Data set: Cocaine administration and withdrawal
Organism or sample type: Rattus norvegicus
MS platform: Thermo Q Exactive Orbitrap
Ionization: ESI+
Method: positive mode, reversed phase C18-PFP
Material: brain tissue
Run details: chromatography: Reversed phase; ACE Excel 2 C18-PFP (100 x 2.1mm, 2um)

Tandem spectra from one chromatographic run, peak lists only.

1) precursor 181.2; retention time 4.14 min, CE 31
134.1 100.0, 133.1 56.3, 135.2 23.4, 149.1 10.9,
132.3 5.5, 163.1 3.8, 162.1 3.4, 161.1 3.1

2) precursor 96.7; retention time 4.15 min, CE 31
69.2 100.0, 55.1 96.4, 78.1 44.3, 97.1 24.3,
79.2 21.8, 57.2 16.5

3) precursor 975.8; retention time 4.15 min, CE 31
636.9 100.0, 538.0 54.2, 826.8 36.8, 943.3 32.2,
628.0 24.2, 921.2 22.0, 925.9 21.9, 898.5 16.6,
770.2 16.1, 934.1 14.1, 894.2 11.7, 964.2 11.6,
920.3 11.1, 912.2 10.9, 923.5 10.7, 946.6 9.9,
693.4 9.7, 956.9 9.6

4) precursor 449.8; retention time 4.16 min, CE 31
438.3 100.0

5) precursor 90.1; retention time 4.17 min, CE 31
72.0 100.0, 61.4 57.7, 62.2 39.2, 60.4 6.6,
73.1 3.4

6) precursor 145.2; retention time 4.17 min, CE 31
85.1 100.0, 127.1 47.6, 86.1 6.3, 103.2 4.6

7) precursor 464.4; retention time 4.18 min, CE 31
452.9 100.0, 453.9 3.8

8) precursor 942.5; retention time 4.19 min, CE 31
876.6 100.0, 796.3 59.1, 806.2 54.1, 873.4 53.9,
914.2 47.0, 898.1 44.0, 851.8 42.9, 925.7 42.9,
881.0 32.6, 909.6 28.1, 930.4 24.6, 745.4 24.5,
814.4 24.1, 874.5 22.8, 856.5 20.8, 897.4 20.0,
770.7 19.9, 910.5 19.7

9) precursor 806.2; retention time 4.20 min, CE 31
762.3 100.0, 631.4 14.2, 634.6 12.9, 724.7 12.8,
578.0 12.5, 744.6 7.1, 707.2 6.4, 763.9 5.7,
575.0 5.5, 756.2 4.8, 684.0 4.0, 579.1 3.9

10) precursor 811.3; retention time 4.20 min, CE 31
745.4 100.0, 795.5 16.7, 594.2 11.3, 494.7 9.7,
801.6 7.7, 739.1 7.3, 794.7 6.9, 786.4 5.4,
681.2 5.4, 798.3 5.2, 746.4 5.2, 797.4 4.9,
790.2 4.8, 792.3 4.6, 643.3 4.5, 765.2 4.3,
800.2 4.2, 791.3 3.9

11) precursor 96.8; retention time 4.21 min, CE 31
69.1 100.0, 55.2 69.3, 79.0 39.3, 67.2 37.3,
79.6 14.0, 67.9 6.5

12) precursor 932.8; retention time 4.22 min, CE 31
864.7 100.0, 858.9 41.2, 738.7 36.3, 637.0 21.9,
707.2 19.5, 538.0 16.4, 794.9 8.2, 864.1 5.5,
708.2 4.4, 795.5 3.9, 759.5 3.1, 670.4 3.1

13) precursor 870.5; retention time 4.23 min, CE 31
766.8 100.0, 740.3 28.9, 791.5 24.1, 767.6 23.1,
582.6 18.2, 856.9 17.9, 762.3 16.5, 842.4 13.9,
836.5 13.6, 818.5 12.2, 424.4 11.2, 837.3 11.1,
824.6 9.9, 523.5 9.8, 792.3 8.8, 854.1 8.6,
632.1 8.2, 840.3 7.5

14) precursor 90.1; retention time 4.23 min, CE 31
72.1 100.0, 61.9 56.3, 60.8 9.9, 90.2 4.3,
57.3 3.1

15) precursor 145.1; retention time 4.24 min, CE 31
85.1 100.0, 127.0 47.8, 86.2 5.8, 103.1 5.2

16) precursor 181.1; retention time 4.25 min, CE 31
134.2 100.0, 133.1 58.6, 135.1 24.3, 149.0 17.8,
163.1 4.6, 162.0 3.5

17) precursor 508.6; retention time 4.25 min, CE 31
497.0 100.0, 291.2 3.7, 251.7 3.6, 320.5 3.3

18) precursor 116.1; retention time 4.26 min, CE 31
70.1 100.0, 84.1 8.8

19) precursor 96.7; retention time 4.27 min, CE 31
69.1 100.0, 79.1 61.1, 55.2 44.9, 97.0 18.0,
68.5 12.4, 70.2 9.4

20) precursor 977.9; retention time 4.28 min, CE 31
932.5 100.0, 962.0 96.6, 959.2 65.4, 940.5 58.7,
936.1 52.6, 960.0 52.1, 954.7 45.2, 885.5 43.6,
899.4 42.1, 897.1 41.6, 955.7 40.7, 958.3 38.4,
933.6 36.5, 964.8 34.7, 869.2 33.3, 938.2 32.7,
914.5 32.3, 849.7 31.3

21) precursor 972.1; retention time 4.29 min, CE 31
927.2 100.0, 927.9 39.5, 920.9 31.9, 890.0 21.0,
896.9 19.3, 890.9 19.1, 953.6 14.7, 833.4 14.4,
930.2 13.2, 952.7 12.6, 939.9 12.2, 954.7 12.0,
921.7 11.8, 918.9 11.1, 873.0 10.4, 806.9 10.2,
682.9 9.5, 883.6 8.9

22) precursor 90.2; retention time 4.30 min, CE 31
72.0 100.0, 62.1 58.7, 61.4 44.6, 73.1 7.1,
60.3 5.3, 56.9 3.0

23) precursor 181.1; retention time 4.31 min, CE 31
134.1 100.0, 133.1 59.8, 135.1 39.4, 163.1 23.5,
149.0 21.1, 162.1 5.0, 132.2 4.1, 145.1 4.0,
139.2 3.6, 107.2 3.5

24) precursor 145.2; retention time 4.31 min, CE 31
85.1 100.0, 127.1 48.9, 86.1 6.4, 103.0 5.5

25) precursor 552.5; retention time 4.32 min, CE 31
541.1 100.0, 335.1 8.4, 273.6 6.8, 517.5 6.2,
320.5 5.5, 221.1 5.4, 305.8 5.3, 511.5 5.1,
364.5 5.0, 532.0 4.8, 229.6 4.7, 349.8 4.5,
251.6 4.4, 379.1 4.1, 295.6 3.5, 317.5 3.4,
291.3 3.3

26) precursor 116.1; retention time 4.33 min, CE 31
70.1 100.0, 84.0 9.0

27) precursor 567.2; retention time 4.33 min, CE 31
555.7 100.0, 546.7 9.7, 335.1 8.6, 349.8 8.2,
305.9 8.0, 251.6 7.9, 320.5 7.4, 532.1 7.4,
229.7 7.2, 243.3 7.0, 221.1 7.0, 273.5 6.6,
526.3 6.2, 295.5 6.1, 291.2 5.5, 265.1 4.8,
364.6 4.8, 317.5 4.4

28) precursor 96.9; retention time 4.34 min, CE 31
69.0 100.0, 55.2 54.0, 79.3 42.4, 97.2 11.3

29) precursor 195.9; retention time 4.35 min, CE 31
164.0 100.0, 163.2 13.0, 178.1 10.1, 177.1 9.9,
154.1 8.0, 179.1 5.7, 137.1 4.9, 151.1 4.3,
150.1 4.2, 167.1 4.1

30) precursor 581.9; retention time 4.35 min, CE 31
570.4 100.0, 561.5 10.7, 540.8 10.7, 221.2 10.4,
320.6 10.1, 349.8 10.0, 305.9 9.8, 273.7 9.1,
335.2 9.0, 546.7 8.8, 364.4 8.4, 229.6 8.4,
295.5 8.4, 251.8 7.9, 291.2 7.2, 300.3 6.7,
243.1 6.4, 207.5 5.4

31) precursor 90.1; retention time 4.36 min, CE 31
72.1 100.0, 62.0 85.0, 60.9 20.5, 73.0 9.2

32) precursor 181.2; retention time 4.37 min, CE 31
134.1 100.0, 133.1 65.7, 135.1 25.8, 149.0 20.5,
163.1 6.8, 162.1 4.3, 132.2 4.0

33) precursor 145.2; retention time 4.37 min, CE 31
85.1 100.0, 127.0 45.7, 86.1 6.3, 103.1 4.5

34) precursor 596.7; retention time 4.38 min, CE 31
585.1 100.0, 320.5 14.2, 576.2 13.4, 251.8 12.0,
295.5 11.7, 221.2 11.6, 305.9 11.3, 229.7 11.1,
349.7 9.9, 273.4 9.1, 561.4 8.8, 335.1 7.8,
555.7 6.6, 317.5 6.6, 364.3 5.9, 300.3 5.9,
243.1 5.8, 570.5 5.5

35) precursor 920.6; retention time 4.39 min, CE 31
801.0 100.0, 867.2 32.9, 834.2 28.5, 740.2 27.1,
679.4 23.5, 902.9 21.4, 688.3 18.8, 876.4 18.2,
901.1 18.2, 810.9 18.1, 523.3 18.0, 650.3 17.9,
424.5 16.9, 906.0 16.5, 794.8 16.4, 897.8 15.9,
771.9 14.1, 651.4 13.7

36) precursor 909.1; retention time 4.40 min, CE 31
865.0 100.0, 790.8 43.4, 859.0 33.9, 889.8 23.0,
542.3 12.4, 842.8 10.0, 877.2 9.4, 864.4 9.3,
841.5 8.7, 890.7 8.0, 827.2 7.2, 725.2 7.2,
821.5 6.2, 669.6 6.1, 563.7 5.8, 734.3 5.4,
507.3 5.1, 802.2 5.0

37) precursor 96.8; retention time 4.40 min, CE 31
69.2 100.0, 55.1 76.7, 79.1 48.6, 68.5 25.9,
97.0 20.1, 81.0 5.6, 53.1 3.0

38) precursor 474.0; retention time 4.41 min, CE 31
461.1 100.0, 300.2 27.2, 328.7 26.1, 350.8 24.2,
314.8 21.1, 285.6 20.0, 339.7 18.8, 455.3 18.3,
243.1 17.9, 270.9 17.3, 221.2 16.4, 372.8 15.9,
344.1 15.6, 454.3 15.6, 349.8 15.4, 443.5 15.2,
361.6 14.7, 329.5 14.6

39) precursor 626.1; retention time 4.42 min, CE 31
614.4 100.0, 605.4 26.7, 251.7 26.4, 273.5 22.8,
221.2 20.0, 590.8 18.5, 335.1 16.6, 349.8 14.8,
305.7 14.6, 264.9 14.5, 295.4 13.6, 320.4 13.2,
243.1 12.4, 270.8 12.2, 379.1 12.0, 229.6 11.5,
291.2 11.5, 285.4 10.5

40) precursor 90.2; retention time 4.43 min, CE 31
72.1 100.0, 62.0 71.2, 61.3 30.2, 60.2 6.3,
73.0 4.6, 59.2 4.0, 57.5 3.2

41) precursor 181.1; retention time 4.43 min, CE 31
134.1 100.0, 133.2 60.2, 135.1 22.7, 149.1 15.2,
163.1 5.5, 132.3 4.9, 162.1 3.8

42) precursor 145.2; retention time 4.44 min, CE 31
85.1 100.0, 127.0 48.1, 86.2 6.8, 103.1 4.5

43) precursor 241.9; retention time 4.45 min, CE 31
225.2 100.0

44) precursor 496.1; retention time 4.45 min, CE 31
483.1 100.0, 300.1 36.9, 285.4 35.3, 328.7 34.1,
372.6 33.9, 314.7 30.1, 335.0 27.4, 221.2 27.1,
394.7 26.6, 350.7 26.3, 361.6 26.2, 317.5 25.2,
344.3 22.7, 339.7 21.8, 295.7 21.5, 273.4 21.1,
270.8 20.9, 320.5 20.3

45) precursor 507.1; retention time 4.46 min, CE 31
494.1 100.0, 314.9 54.4, 300.1 51.1, 317.6 48.3,
361.7 45.5, 273.7 43.2, 344.1 41.8, 285.5 41.6,
295.6 38.8, 329.5 37.4, 350.8 37.1, 383.7 35.7,
339.8 35.0, 335.1 34.8, 221.1 33.7, 265.2 33.3,
476.4 32.1, 271.0 29.6

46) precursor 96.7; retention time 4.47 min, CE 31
55.1 100.0, 69.3 86.2, 79.0 38.7, 97.1 13.1,
59.0 8.5, 78.2 7.2, 81.1 5.8

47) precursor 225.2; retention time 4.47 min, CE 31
133.2 100.0, 207.1 54.2, 161.1 44.2, 174.1 20.7,
165.1 11.9, 134.2 8.2, 119.1 6.5, 208.1 6.1,
189.1 5.6, 162.3 5.1, 179.1 3.4

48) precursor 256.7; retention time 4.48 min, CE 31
239.1 100.0, 238.2 53.4, 211.1 38.3, 224.0 38.0,
227.0 34.4, 225.1 32.4, 199.2 30.0, 213.1 28.8,
210.1 26.0, 229.1 21.8, 228.1 19.9, 212.3 19.4,
181.1 15.5, 135.1 14.3, 243.0 14.1, 221.1 12.2,
196.1 12.2, 207.2 11.8

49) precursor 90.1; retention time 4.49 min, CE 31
72.1 100.0, 61.9 64.1, 61.1 17.8, 60.1 4.7,
58.2 3.3

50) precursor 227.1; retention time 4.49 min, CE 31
134.1 100.0, 209.1 93.5, 133.1 85.4, 208.1 70.0,
162.1 54.1, 161.2 29.2, 175.2 24.7, 174.2 13.6,
166.1 10.0, 167.1 8.7, 190.1 7.6, 195.2 7.4,
135.2 6.8, 120.2 6.7, 119.1 6.1, 191.1 4.7,
180.1 4.3, 193.1 4.1

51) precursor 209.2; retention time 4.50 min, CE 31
134.2 100.0, 135.1 17.4, 133.2 10.6

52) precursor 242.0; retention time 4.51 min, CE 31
225.1 100.0

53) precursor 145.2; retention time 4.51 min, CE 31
85.1 100.0, 127.1 50.0, 86.1 6.0, 103.2 4.9

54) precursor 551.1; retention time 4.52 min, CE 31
314.7 100.0, 361.6 98.8, 320.5 98.3, 538.2 96.1,
300.1 88.3, 295.7 85.5, 273.6 85.0, 372.7 82.9,
221.0 81.2, 335.3 79.4, 350.7 78.6, 291.1 76.7,
344.1 76.2, 339.6 74.7, 328.8 72.4, 317.7 71.0,
270.9 70.6, 329.6 66.9

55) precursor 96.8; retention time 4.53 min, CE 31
69.1 100.0, 55.1 55.5, 79.1 35.7, 68.2 10.7

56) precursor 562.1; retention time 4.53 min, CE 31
300.2 100.0, 339.7 85.3, 314.9 80.1, 221.1 77.6,
335.3 73.0, 344.0 72.9, 387.9 72.9, 542.4 66.2,
305.9 66.0, 251.7 64.4, 295.5 62.4, 265.1 61.9,
270.9 61.2, 361.6 60.0, 320.5 59.5, 229.7 58.4,
349.8 58.1, 531.4 58.1

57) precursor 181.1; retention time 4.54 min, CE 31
134.1 100.0, 133.1 62.0, 135.1 21.9, 149.0 20.5,
163.1 5.8, 162.0 4.0, 132.2 4.0

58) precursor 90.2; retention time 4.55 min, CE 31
72.1 100.0, 61.7 70.4, 73.1 8.7

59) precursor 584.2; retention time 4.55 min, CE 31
300.2 100.0, 320.6 86.2, 285.6 85.2, 317.7 83.5,
350.8 82.2, 314.8 72.8, 221.1 69.9, 349.8 69.9,
372.7 66.9, 344.0 63.7, 328.8 63.5, 568.7 62.3,
251.6 62.0, 295.7 61.9, 335.2 61.2, 354.9 58.7,
305.9 58.5, 365.9 56.0

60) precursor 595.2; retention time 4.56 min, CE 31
361.7 100.0, 364.4 85.3, 344.1 85.3, 251.7 82.1,
387.9 79.9, 295.6 77.4, 579.8 77.1, 305.8 76.3,
335.4 74.6, 349.7 73.7, 273.5 73.3, 339.5 72.6,
317.8 72.2, 575.5 71.6, 328.8 70.4, 320.5 68.6,
314.9 64.5, 285.6 64.4

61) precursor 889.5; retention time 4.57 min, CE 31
845.7 100.0, 542.4 14.1, 778.1 11.8, 707.2 8.6,
821.7 6.9, 807.9 6.5, 815.6 4.6, 608.7 4.3,
876.8 4.2, 848.8 3.4, 772.0 3.4, 572.8 3.0

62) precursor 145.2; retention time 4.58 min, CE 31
85.1 100.0, 127.1 47.7, 86.1 6.8, 103.2 5.1

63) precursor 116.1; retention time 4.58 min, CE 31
70.1 100.0, 84.1 7.9

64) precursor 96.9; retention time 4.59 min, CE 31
79.2 100.0, 55.2 98.1, 69.2 88.4, 97.1 57.2,
68.5 10.7, 67.1 7.1

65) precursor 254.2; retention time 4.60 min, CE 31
237.2 100.0

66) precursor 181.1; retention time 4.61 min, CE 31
134.1 100.0, 133.1 57.5, 135.1 25.9, 149.0 24.6,
163.1 9.5, 132.3 5.2, 162.0 4.8

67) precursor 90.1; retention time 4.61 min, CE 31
72.1 100.0, 62.1 50.2, 61.4 26.2, 73.2 7.4,
60.3 5.8, 90.1 4.1

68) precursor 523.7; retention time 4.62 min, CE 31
372.7 100.0, 339.7 93.6, 350.7 88.8, 328.7 80.3,
317.6 78.8, 383.7 74.4, 361.7 73.1, 354.7 67.2,
295.6 63.8, 508.1 62.6, 389.8 62.1, 394.6 61.4,
398.8 60.1, 416.5 58.3, 221.1 57.9, 405.7 54.1,
243.0 52.7, 344.0 49.6

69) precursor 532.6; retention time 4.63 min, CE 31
372.4 100.0, 383.7 91.1, 328.6 90.2, 350.6 87.1,
361.5 83.6, 317.6 81.3, 398.7 74.0, 354.6 69.7,
394.6 62.2, 306.8 60.0, 339.9 59.3, 516.7 54.8,
416.2 54.6, 381.0 50.3, 433.7 47.3, 387.8 45.8,
407.5 44.9, 329.6 43.3

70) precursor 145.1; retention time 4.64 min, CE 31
85.1 100.0, 127.1 48.1, 86.2 5.8, 103.2 4.3

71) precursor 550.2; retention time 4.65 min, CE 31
372.5 100.0, 328.6 97.1, 339.7 89.5, 354.7 82.8,
350.7 75.0, 317.6 65.9, 363.4 64.7, 381.0 64.7,
361.7 59.6, 295.6 54.9, 344.0 51.9, 534.5 51.7,
398.4 48.4, 383.6 47.4, 221.1 42.1, 273.4 41.4,
285.6 38.5, 394.6 35.5

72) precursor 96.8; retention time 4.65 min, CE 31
69.1 100.0, 55.1 51.2, 79.2 34.4, 97.0 25.4,
68.1 4.2, 51.2 3.6

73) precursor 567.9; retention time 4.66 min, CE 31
372.4 100.0, 398.7 96.4, 350.9 86.5, 344.0 83.3,
328.7 77.5, 354.6 64.5, 339.8 64.0, 383.7 63.5,
416.4 63.1, 221.2 58.9, 317.7 56.7, 295.6 53.8,
389.8 49.9, 543.4 49.8, 552.0 49.3, 366.0 49.2,
361.7 49.0, 306.8 43.3

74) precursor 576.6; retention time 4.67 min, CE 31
372.5 100.0, 339.8 85.5, 354.8 79.0, 328.7 78.0,
350.6 77.4, 552.1 73.8, 398.6 71.9, 361.7 71.7,
317.7 61.4, 381.0 61.2, 295.7 57.5, 221.1 56.7,
407.5 55.8, 363.4 55.6, 343.9 55.0, 388.0 53.6,
410.0 52.8, 300.1 51.7
